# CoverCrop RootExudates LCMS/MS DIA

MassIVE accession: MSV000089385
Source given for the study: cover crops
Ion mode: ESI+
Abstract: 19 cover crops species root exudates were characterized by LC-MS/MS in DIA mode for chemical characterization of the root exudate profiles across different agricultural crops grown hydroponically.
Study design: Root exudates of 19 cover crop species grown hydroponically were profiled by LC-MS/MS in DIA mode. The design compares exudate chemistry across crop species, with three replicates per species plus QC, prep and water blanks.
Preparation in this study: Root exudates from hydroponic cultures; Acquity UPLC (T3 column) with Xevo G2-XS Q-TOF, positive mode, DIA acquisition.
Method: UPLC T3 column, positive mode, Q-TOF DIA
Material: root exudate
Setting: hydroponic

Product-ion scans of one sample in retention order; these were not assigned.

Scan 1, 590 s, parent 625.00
          mz    Rel. Int.
-------------------------
     133.087           23
     172.170           17
     279.094           19
     365.147           18
     371.164           35
     382.247           19
     385.256           22
     411.094           25
     478.282           33
     500.296           71
     500.798           33
     515.262           67
     516.266           19
     521.231           63
     522.304          100
     522.810           49
     523.311           19
     544.321           65
     544.823           33
     566.327           40
     566.837           20
     610.322           39

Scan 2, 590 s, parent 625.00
          mz    Rel. Int.
-------------------------
     133.086           27
     172.170           64
     201.047           25
     279.094           23
     365.147           24
     371.163           52
     382.247           37
     385.256           47
     411.094           41
     500.295           46
     515.262           90
     516.265           23
     521.230           59
     522.283          100
     522.313           40
     522.810           47
     544.321           89
     544.824           49
     566.330           66
     566.836           33
     588.348           33
     610.326           40

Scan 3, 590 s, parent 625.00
          mz    Rel. Int.
-------------------------
     133.087           20
     172.170          100
     201.048           19
     254.249           31
     311.295           23
     365.146           20
     371.163           45
     382.247           30
     385.256           47
     411.094           33
     469.349           24
     515.262           58
     521.229           25
     522.274          100
     522.809           19
     523.272           21
     544.321           50
     544.823           27
     566.332           52
     566.836           25
     588.348           32
     610.359           24

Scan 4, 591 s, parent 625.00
          mz    Rel. Int.
-------------------------
     112.112           12
     133.087           14
     172.170          100
     201.046           14
     254.249           30
     279.094           16
     311.295           19
     365.146           15
     371.163           35
     382.246           17
     385.257           32
     411.094           19
     469.351           25
     515.262           31
     522.269           57
     523.272           14
     544.322           22
     566.332           29
     566.837           14
     588.347           24
     588.849           13
     610.360           20

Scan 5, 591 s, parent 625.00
          mz    Rel. Int.
-------------------------
     112.113           10
     133.087           11
     172.170          100
     173.173           10
     201.047           15
     254.248           31
     279.094           14
     311.295           18
     365.145           13
     371.163           33
     382.247           10
     385.257           24
     411.094           16
     415.210           11
     469.352           31
     515.262           24
     521.229           10
     522.267           39
     523.272           10
     566.333           15
     588.347           17
     610.359           21

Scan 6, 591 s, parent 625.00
          mz    Rel. Int.
-------------------------
     112.112           12
     133.086           14
     172.170          100
     173.173           11
     201.047           20
     254.248           30
     279.094           18
     311.294           19
     365.147           17
     371.163           40
     385.256           20
     411.094           14
     415.210           13
     469.351           32
     475.305           10
     497.273            9
     515.261           27
     521.228           19
     522.265           29
     566.296           16
     588.347           13
     610.360           22

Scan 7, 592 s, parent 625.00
          mz    Rel. Int.
-------------------------
     112.113           21
     133.087           21
     172.170          100
     201.046           27
     254.248           32
     279.094           28
     311.295           23
     339.158           29
     355.245           17
     365.145           26
     371.163           60
     385.255           16
     429.282           15
     469.351           30
     475.304           18
     501.304           17
     503.357           19
     515.262           35
     521.228           30
     522.262           23
     566.295           46
     610.360           24

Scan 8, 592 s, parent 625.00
          mz    Rel. Int.
-------------------------
     112.113           28
     133.087           35
     172.170           71
     201.047           46
     207.066           23
     254.248           23
     279.094           48
     333.141           35
     339.158           75
     355.245           35
     365.146           35
     371.163           69
     429.282           39
     469.350           21
     475.303           26
     501.303           28
     503.354           26
     515.261           40
     521.228           33
     537.340           20
     566.295          100
     567.300           31

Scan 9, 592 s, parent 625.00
          mz    Rel. Int.
-------------------------
     112.113           18
     133.086           23
     142.938           14
     172.170           20
     201.047           37
     207.066           18
     265.108           17
     279.093           32
     333.141           44
     339.158          100
     355.246           25
     365.146           18
     371.163           33
     429.283           46
     475.302           21
     501.303           21
     503.353           24
     515.262           18
     521.226           15
     566.294           80
     567.298           24
     610.326           14

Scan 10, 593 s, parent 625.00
          mz    Rel. Int.
-------------------------
     100.076           11
     112.112           12
     133.087           24
     142.939           16
     177.112           12
     201.047           42
     207.066           15
     265.108           17
     278.248           11
     279.094           40
     333.141           48
     339.158          100
     340.162           15
     355.246           12
     371.164           17
     429.283           40
     475.305           13
     503.355           17
     537.338           11
     566.295           49
     567.297           12
     610.321           15

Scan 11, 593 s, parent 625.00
          mz    Rel. Int.
-------------------------
     100.076           11
     112.112           13
     117.091           12
     133.087           23
     142.939           15
     177.112           12
     201.047           38
     207.066           15
     246.130           11
     265.108           18
     278.249           12
     279.094           40
     333.141           49
     339.158          100
     340.161           15
     371.164           14
     429.282           34
     471.166           11
     503.355           17
     521.232           11
     566.294           28
     610.321           21

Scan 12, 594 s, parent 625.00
          mz    Rel. Int.
-------------------------
      98.984           11
     112.113           11
     117.091           13
     133.087           23
     142.939           15
     201.046           40
     207.064           14
     265.107           19
     278.248           12
     279.094           41
     290.248           11
     333.140           44
     339.158          100
     340.161           14
     371.163           14
     429.283           23
     471.165           13
     503.355           17
     516.442           13
     521.231           15
     566.293           12
     610.319           24

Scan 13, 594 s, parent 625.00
          mz    Rel. Int.
-------------------------
      98.984           15
     117.091           15
     133.088           25
     142.939           16
     175.132           13
     177.113           13
     201.046           42
     207.065           16
     265.108           20
     278.249           13
     279.094           41
     304.300           19
     333.141           46
     339.158          100
     340.162           14
     371.162           20
     386.378           27
     429.283           15
     503.356           18
     516.442           12
     521.231           21
     610.320           26

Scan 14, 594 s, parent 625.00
          mz    Rel. Int.
-------------------------
      98.984           18
     117.091           17
     133.087           23
     142.939           16
     149.024           13
     175.133           14
     201.047           40
     207.066           18
     265.107           17
     278.248           14
     279.094           37
     304.300           33
     333.141           47
     339.158          100
     340.162           14
     371.163           26
     386.378           47
     399.271           19
     503.355           17
     521.230           24
     610.319           23
     619.181           16

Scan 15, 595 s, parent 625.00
          mz    Rel. Int.
-------------------------
      98.984           25
     117.091           18
     133.086           22
     142.938           16
     175.133           17
     201.046           42
     207.065           20
     228.233           23
     265.107           19
     279.093           38
     304.300           40
     324.326           22
     327.251           23
     333.140           45
     339.158          100
     371.163           36
     386.378           55
     399.271           33
     473.307           20
     503.354           18
     521.230           21
     619.181           22

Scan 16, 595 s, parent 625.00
          mz    Rel. Int.
-------------------------
      98.984           27
     117.091           23
     133.088           26
     175.133           18
     201.047           40
     207.066           22
     228.232           43
     265.108           19
     279.093           39
     304.300           31
     324.326           70
     327.251           35
     333.141           44
     339.158          100
     365.146           20
     371.163           52
     386.378           47
     399.271           50
     473.310           26
     478.258           18
     503.355           17
     619.181           30

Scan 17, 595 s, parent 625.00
          mz    Rel. Int.
-------------------------
      98.985           17
     117.091           17
     133.087           16
     149.024           12
     175.134           15
     201.047           28
     207.066           15
     228.232           37
     279.094           30
     304.300           12
     311.294           24
     324.326          100
     325.329           22
     327.251           31
     333.141           25
     339.158           61
     365.147           15
     371.163           41
     386.378           18
     399.272           34
     473.309           18
     619.181           20

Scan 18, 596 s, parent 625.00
          mz    Rel. Int.
-------------------------
      98.984           10
     117.091           11
     133.087            9
     149.023            8
     175.133           10
     201.047           18
     207.065            9
     228.232           25
     279.094           17
     311.295           27
     324.326          100
     325.329           22
     327.251           22
     333.141           13
     339.158           37
     365.146           13
     371.162           33
     399.272           19
     444.405           10
     473.308           10
     522.287            8
     619.181           11

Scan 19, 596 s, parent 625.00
          mz    Rel. Int.
-------------------------
      90.056           10
     117.091           11
     133.087            9
     149.023            8
     175.132            9
     201.046           15
     207.066            7
     228.233           17
     279.093           16
     311.294           25
     324.326          100
     325.329           22
     327.251           17
     333.141           11
     339.158           30
     365.146           13
     371.163           36
     399.272           10
     409.266            8
     444.406            9
     522.283            9
     619.180            9

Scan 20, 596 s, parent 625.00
          mz    Rel. Int.
-------------------------
      90.055           13
     117.091           13
     133.087           10
     149.024           10
     175.133           11
     201.046           16
     228.232           12
     279.094           16
     311.294           22
     324.326          100
     325.330           22
     327.250           15
     333.141           11
     339.158           30
     365.145           17
     371.162           46
     409.265           10
     424.145            8
     443.298           16
     522.279           10
     563.358            8
     619.180           12

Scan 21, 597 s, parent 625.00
          mz    Rel. Int.
-------------------------
      90.055           17
     117.091           17
     133.087           14
     149.024           13
     175.133           17
     201.047           21
     279.094           20
     311.295           18
     324.326          100
     325.330           22
     327.250           15
     333.142           14
     339.158           36
     365.146           28
     371.163           73
     371.276           12
     372.167           13
     409.264           15
     424.145           12
     443.297           42
     517.333           12
     619.181           19

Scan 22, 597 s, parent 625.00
          mz    Rel. Int.
-------------------------
      90.055           17
     117.091           23
     133.087           19
     175.133           21
     201.047           25
     279.094           23
     324.327           76
     325.330           16
     339.158           34
     365.145           38
     371.163          100
     371.276           27
     372.166           19
     409.265           23
     424.146           19
     443.298           72
     444.302           17
     517.334           16
     563.363           16
     603.407           15
     607.384           15
     619.181           26

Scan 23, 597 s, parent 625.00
          mz    Rel. Int.
-------------------------
     105.070           14
     117.091           25
     133.088           18
     175.133           20
     201.047           21
     207.066           15
     279.094           21
     324.327           46
     339.158           26
     365.146           41
     371.163          100
     371.276           50
     372.167           18
     406.173           16
     409.264           24
     424.146           19
     443.298           76
     444.301           17
     563.363           16
     603.408           16
     607.383           15
     619.182           26

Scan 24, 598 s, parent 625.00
          mz    Rel. Int.
-------------------------
     105.071           16
     117.091           22
     133.087           20
     175.133           19
     201.047           20
     207.066           16
     227.201           17
     279.094           20
     324.326           50
     339.159           20
     365.146           43
     371.163          100
     371.276           86
     372.166           18
     372.280           17
     406.173           16
     409.264           25
     424.145           19
     443.298           62
     487.323           24
     603.407           16
     619.181           27

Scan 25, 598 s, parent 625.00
          mz    Rel. Int.
-------------------------
     117.091           16
     133.087           13
     175.133           14
     201.047           16
     207.065           13
     279.094           14
     324.326           80
     325.330           18
     365.146           33
     371.163           75
     371.276          100
     372.167           14
     372.281           20
     389.231           13
     406.172           12
     409.265           17
     424.146           15
     443.298           31
     487.324           38
     529.364           13
     603.407           13
     619.182           24

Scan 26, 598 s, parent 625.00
          mz    Rel. Int.
-------------------------
     117.091            9
     133.087            9
     201.047            9
     227.201           10
     279.094           10
     324.326          100
     325.329           22
     341.266            9
     365.147           21
     371.163           45
     371.277           75
     372.281           15
     389.231            9
     409.266           12
     424.146            9
     443.206            9
     443.299           10
     487.324           39
     488.327            9
     507.383           17
     529.365           18
     619.181           18

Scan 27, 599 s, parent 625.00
          mz    Rel. Int.
-------------------------
     117.091            6
     133.087            6
     201.047            6
     207.065            6
     227.201            8
     324.326          100
     325.330           22
     341.266            8
     365.146           13
     371.163           29
     371.277           47
     372.279            8
     389.230            7
     409.266            7
     415.303            6
     443.206            9
     487.325           31
     488.328            8
     507.383           17
     529.364           18
     531.353           12
     619.181           11

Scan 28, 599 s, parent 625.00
          mz    Rel. Int.
-------------------------
     105.070            5
     133.087            5
     206.046            5
     227.201           10
     324.326          100
     325.329           22
     341.266           11
     365.146           12
     371.163           23
     371.276           30
     372.280            6
     389.230            7
     409.266            6
     415.303           12
     443.205           12
     487.324           25
     488.327            6
     507.382           18
     529.364           19
     531.351           22
     532.354            5
     619.181            8

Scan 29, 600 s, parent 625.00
          mz    Rel. Int.
-------------------------
     105.070            8
     133.087            7
     201.047            6
     227.201           16
     324.326          100
     325.330           22
     341.267           19
     365.147           15
     371.163           28
     371.277           24
     389.231           10
     409.267            7
     415.303           27
     433.255            7
     443.205           19
     487.324           23
     507.383           18
     529.364           20
     531.351           43
     532.355           11
     575.377            9
     619.181            7

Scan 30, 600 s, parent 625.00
          mz    Rel. Int.
-------------------------
     105.070           16
     133.087           11
     227.201           33
     324.327          100
     325.330           21
     341.267           38
     365.146           21
     371.163           43
     371.276           20
     389.231           16
     409.267           11
     415.304           73
     416.307           16
     433.257           11
     443.205           44
     487.324           19
     507.383           18
     529.365           19
     531.351           86
     532.354           23
     548.297           11
     575.377           37

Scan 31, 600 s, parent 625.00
          mz    Rel. Int.
-------------------------
     105.070           19
     133.087           12
     207.066           13
     227.201           41
     324.327           46
     341.266           46
     365.146           21
     371.163           40
     371.276           12
     389.230           13
     415.303          100
     416.306           22
     433.257           12
     443.205           53
     531.350           83
     532.354           22
     548.296           12
     570.309           13
     575.377           69
     576.379           20
     619.181           12
     619.402           13

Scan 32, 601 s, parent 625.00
          mz    Rel. Int.
-------------------------
     105.070           18
     207.066           17
     227.201           47
     324.326           16
     341.267           53
     365.146           18
     371.163           34
     389.231           11
     401.389           13
     413.124           12
     415.303          100
     416.307           21
     433.257           14
     443.205           60
     444.209           12
     531.351           57
     532.354           15
     570.309           12
     575.377           95
     576.380           27
     619.181           16
     619.403           33

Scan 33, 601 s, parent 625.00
          mz    Rel. Int.
-------------------------
     105.070           15
     207.066           20
     227.201           53
     341.267           56
     342.270           11
     365.146           16
     371.163           30
     413.124           15
     415.303           80
     416.306           17
     433.256           18
     443.205           63
     444.209           11
     459.329           17
     477.283           11
     531.350           30
     575.376          100
     576.380           30
     592.327           11
     619.181           20
     619.403           60
     620.407           18

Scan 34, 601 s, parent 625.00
          mz    Rel. Int.
-------------------------
     105.070           12
     133.087           10
     207.065           24
     227.201           63
     341.266           64
     342.270           12
     365.146           16
     371.163           29
     413.123           19
     415.303           56
     416.306           12
     433.256           25
     443.205           71
     444.208           13
     459.329           32
     477.282           12
     531.350           13
     575.376           95
     576.380           27
     619.181           24
     619.402          100
     620.406           31

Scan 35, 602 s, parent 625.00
          mz    Rel. Int.
-------------------------
     207.066           20
     227.201           56
     228.204            8
     341.266           54
     342.269           10
     365.146           12
     371.162           22
     413.123           17
     415.302           24
     433.256           25
     443.205           61
     444.208           12
     459.178            9
     459.329           41
     460.332            9
     477.283           11
     483.367           16
     575.376           51
     576.379           14
     619.181           18
     619.402          100
     620.406           32

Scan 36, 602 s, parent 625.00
          mz    Rel. Int.
-------------------------
     207.066           19
     227.201           61
     228.204            9
     341.266           57
     342.270           11
     365.146           12
     371.163           20
     413.123           16
     415.302           15
     433.256           29
     443.205           65
     444.209           13
     459.179            9
     459.329           53
     460.333           13
     477.282           12
     483.368           35
     484.372            9
     575.377           28
     619.181           15
     619.402          100
     620.406           31

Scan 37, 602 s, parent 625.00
          mz    Rel. Int.
-------------------------
     207.066           22
     227.201           86
     228.204           13
     341.266           78
     342.270           14
     365.146           16
     371.163           29
     413.123           17
     415.302           13
     433.256           45
     443.205           91
     444.208           17
     459.329           74
     460.332           18
     477.282           17
     483.368           72
     484.371           21
     503.355           16
     575.376           16
     619.181           15
     619.402          100
     620.406           31

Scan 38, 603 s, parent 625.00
          mz    Rel. Int.
-------------------------
     133.087           14
     207.065           17
     227.201           93
     228.205           14
     341.266           81
     342.270           16
     365.146           18
     371.163           31
     413.123           14
     433.256           55
     434.260           14
     443.206          100
     444.209           19
     459.180           14
     459.329           66
     460.333           15
     477.283           24
     483.368           85
     484.372           24
     503.355           31
     619.403           65
     620.406           21

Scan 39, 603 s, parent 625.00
          mz    Rel. Int.
-------------------------
     133.087           13
     207.066           13
     227.201           86
     228.204           12
     341.267           77
     342.271           15
     365.146           18
     371.163           34
     433.256           55
     434.260           13
     443.205          100
     444.209           19
     459.180           13
     459.329           40
     460.333            9
     477.283           31
     483.368           69
     484.371           20
     503.356           47
     504.358           12
     521.310           10
     619.403           28

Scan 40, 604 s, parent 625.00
          mz    Rel. Int.
-------------------------
     133.087           15
     227.201           82
     228.204           13
     341.266           73
     342.270           13
     365.146           21
     371.163           40
     433.256           59
     434.260           14
     443.205          100
     444.209           19
     459.179           14
     459.329           25
     477.282           48
     478.286           12
     483.368           49
     484.371           14
     503.356           65
     504.357           16
     521.310           12
     547.381           14
     619.402           11

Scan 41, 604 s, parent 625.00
          mz    Rel. Int.
-------------------------
     131.086           13
     133.087           18
     227.201           90
     228.205           13
     341.266           72
     342.271           13
     365.146           26
     371.163           53
     433.256           56
     434.260           13
     443.205          100
     444.209           18
     459.180           15
     459.329           18
     477.282           74
     478.286           18
     483.368           30
     503.356           76
     504.358           20
     521.309           18
     527.262           16
     547.381           34

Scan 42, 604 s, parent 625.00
          mz    Rel. Int.
-------------------------
     131.085           11
     133.087           18
     227.201           80
     228.204           12
     341.266           58
     365.146           27
     371.163           61
     372.166           11
     433.257           47
     443.206           83
     444.209           15
     459.179           11
     459.330           12
     477.282          100
     478.286           26
     483.368           14
     503.355           65
     504.358           17
     521.308           20
     527.261           24
     547.381           59
     548.383           16

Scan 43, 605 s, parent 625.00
          mz    Rel. Int.
-------------------------
     133.087           14
     201.047            9
     227.201           53
     279.094            9
     341.266           32
     365.146           25
     371.163           53
     372.166           10
     431.262            9
     433.256           28
     443.206           47
     453.275            9
     463.303            9
     477.282          100
     478.286           26
     503.355           34
     521.309           20
     527.262           24
     547.381           61
     548.384           17
     565.336           10
     591.407           18

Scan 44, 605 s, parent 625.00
          mz    Rel. Int.
-------------------------
     133.087           12
     184.073           11
     201.047            9
     227.201           36
     341.267           21
     365.146           24
     371.163           50
     372.167            9
     419.277            9
     433.256           18
     443.206           29
     453.275           11
     477.282          100
     478.286           24
     503.355           16
     521.309           24
     527.262           22
     547.381           54
     548.384           15
     565.336            9
     591.407           29
     592.410           10

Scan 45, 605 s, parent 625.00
          mz    Rel. Int.
-------------------------
     133.087           11
     184.074           11
     201.048           10
     227.201           27
     279.094            9
     341.267           14
     365.146           24
     371.164           50
     433.256           13
     443.207           18
     453.275            9
     463.303            9
     475.288           10
     477.283          100
     478.287           25
     521.309           32
     527.262           26
     547.382           41
     548.384           11
     565.336           10
     591.408           39
     592.410           12

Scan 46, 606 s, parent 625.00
          mz    Rel. Int.
-------------------------
     133.087           11
     184.074           11
     227.201           19
     279.095            9
     365.146           23
     371.163           50
     372.166            9
     419.277            9
     433.257           10
     443.208           12
     463.303            9
     475.288            9
     477.283          100
     478.286           25
     521.309           45
     522.313           12
     527.262           31
     528.267            9
     547.382           26
     565.334           11
     591.408           44
     592.411           13

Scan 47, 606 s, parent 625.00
          mz    Rel. Int.
-------------------------
     133.087           12
     201.047           11
     227.201           17
     279.094           10
     318.316           10
     365.146           28
     371.163           61
     372.167           11
     400.394           24
     419.276           11
     463.302           11
     477.282          100
     478.286           25
     507.330           10
     521.308           67
     522.312           19
     527.262           46
     528.265           13
     547.381           16
     565.335           15
     591.408           45
     592.409           13

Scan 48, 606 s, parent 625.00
          mz    Rel. Int.
-------------------------
     133.087           15
     201.047           12
     227.200           14
     279.095           13
     318.316           16
     365.146           34
     371.163           75
     372.166           13
     400.394           36
     419.277           17
     463.302           16
     477.282          100
     478.286           25
     507.328           13
     521.308           99
     522.312           28
     527.262           67
     528.265           19
     547.380           11
     565.334           22
     591.408           40
     592.409           11

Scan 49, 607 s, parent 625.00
          mz    Rel. Int.
-------------------------
     133.087           13
     201.047           11
     279.094           11
     318.316           12
     365.146           30
     371.163           66
     372.167           12
     400.394           29
     419.277           20
     463.303           16
     473.344            9
     477.282           65
     478.286           17
     507.330           12
     521.309          100
     522.312           28
     527.261           61
     528.265           18
     565.334           30
     566.338            9
     591.407           20
     609.361           10

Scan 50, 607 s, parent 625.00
          mz    Rel. Int.
-------------------------
     133.087           12
     201.047           12
     279.094           11
     365.146           26
     371.162           59
     372.166           10
     375.250           11
     400.393           18
     419.277           21
     463.303           17
     473.344           10
     477.282           44
     478.285           11
     507.329           12
     521.308          100
     522.312           26
     527.261           54
     528.264           15
     565.334           38
     566.337           11
     591.404           12
     609.362           10

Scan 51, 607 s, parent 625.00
          mz    Rel. Int.
-------------------------
     133.088           13
     201.047           11
     279.094            9
     365.146           24
     371.163           56
     372.167           11
     375.250           17
     400.394           10
     419.276           23
     463.302           16
     473.344           10
     477.283           34
     478.287            8
     507.328           14
     521.309          100
     522.312           28
     527.262           50
     528.265           14
     551.354           10
     565.335           49
     566.336           14
     609.361           12

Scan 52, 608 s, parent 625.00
          mz    Rel. Int.
-------------------------
     133.088           13
     201.047           11
     279.094           11
     365.146           27
     371.163           60
     372.167           10
     375.251           25
     419.277           30
     463.303           20
     473.345           10
     477.283           29
     507.328           18
     517.370            8
     521.309          100
     522.312           27
     527.262           53
     528.265           15
     551.356           11
     565.335           64
     566.338           19
     595.380           10
     609.360           18

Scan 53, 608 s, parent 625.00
          mz    Rel. Int.
-------------------------
     133.088           16
     201.047           15
     279.094           15
     365.146           29
     371.163           68
     372.167           13
     375.250           39
     419.277           38
     463.303           29
     473.345           11
     477.283           27
     507.328           24
     517.371           12
     521.309          100
     522.312           27
     527.262           62
     528.266           17
     551.354           16
     565.335           87
     566.338           27
     595.382           13
     609.361           29

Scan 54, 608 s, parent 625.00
          mz    Rel. Int.
-------------------------
     133.086           12
     201.047           18
     279.095           16
     365.146           28
     371.164           69
     372.168           11
     375.251           52
     419.277           40
     463.303           37
     477.283           21
     507.329           28
     517.370           13
     521.309           81
     522.312           22
     527.262           64
     528.266           18
     551.355           17
     565.335          100
     566.338           31
     595.381           14
     609.361           42
     610.364           13

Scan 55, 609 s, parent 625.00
          mz    Rel. Int.
-------------------------
     133.088           16
     201.047           13
     279.094           13
     365.146           24
     371.163           58
     375.251           57
     376.254           11
     419.277           41
     463.303           44
     477.282           19
     507.328           27
     517.371           12
     521.309           55
     522.311           14
     527.262           61
     528.265           17
     551.355           18
     565.335          100
     566.337           30
     595.381           13
     609.361           50
     610.364           15

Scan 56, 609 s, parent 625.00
          mz    Rel. Int.
-------------------------
     112.112           13
     133.087           17
     201.047           16
     242.248           16
     279.094           16
     365.146           25
     371.163           62
     375.251           67
     376.255           14
     419.277           56
     463.303           56
     477.282           19
     507.329           34
     521.309           47
     527.262           71
     528.266           17
     551.355           25
     565.335          100
     566.338           32
     595.381           15
     609.361           69
     610.363           22

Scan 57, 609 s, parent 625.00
          mz    Rel. Int.
-------------------------
     133.087           20
     201.046           20
     242.248           21
     279.095           20
     365.146           22
     371.163           66
     375.251           80
     419.277           92
     420.280           23
     463.303           72
     464.306           18
     477.284           18
     507.329           45
     521.309           45
     527.261           69
     528.265           18
     551.355           31
     565.335          100
     566.337           31
     595.381           22
     609.361           85
     610.365           31

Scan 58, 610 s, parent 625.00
          mz    Rel. Int.
-------------------------
     112.113           13
     133.087           14
     201.047           13
     279.095           13
     327.079           14
     365.146           15
     371.164           41
     375.251           55
     419.277          100
     420.281           24
     463.303           56
     464.307           13
     507.330           41
     521.309           26
     527.262           44
     528.266           12
     551.355           22
     565.335           56
     566.339           16
     595.382           18
     609.361           64
     610.365           21

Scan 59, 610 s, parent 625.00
          mz    Rel. Int.
-------------------------
     112.113            9
     133.087           11
     201.047           10
     279.094            9
     327.078           14
     365.145           10
     371.163           28
     375.251           35
     419.277          100
     420.280           22
     463.303           44
     464.307           11
     507.329           36
     508.333            9
     521.309           14
     527.262           28
     551.355           19
     565.335           30
     595.381           15
     609.361           47
     610.364           16
     615.315           10

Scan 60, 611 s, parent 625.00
          mz    Rel. Int.
-------------------------
     112.112            7
     133.086            8
     201.047            8
     279.094            8
     327.079           12
     365.146            7
     371.164           19
     375.251           22
     419.277          100
     420.280           22
     463.303           36
     464.307           10
     507.329           33
     508.334            9
     521.308            9
     527.262           24
     551.355           19
     565.335           19
     595.382           12
     609.361           34
     610.365           11
     615.314           10
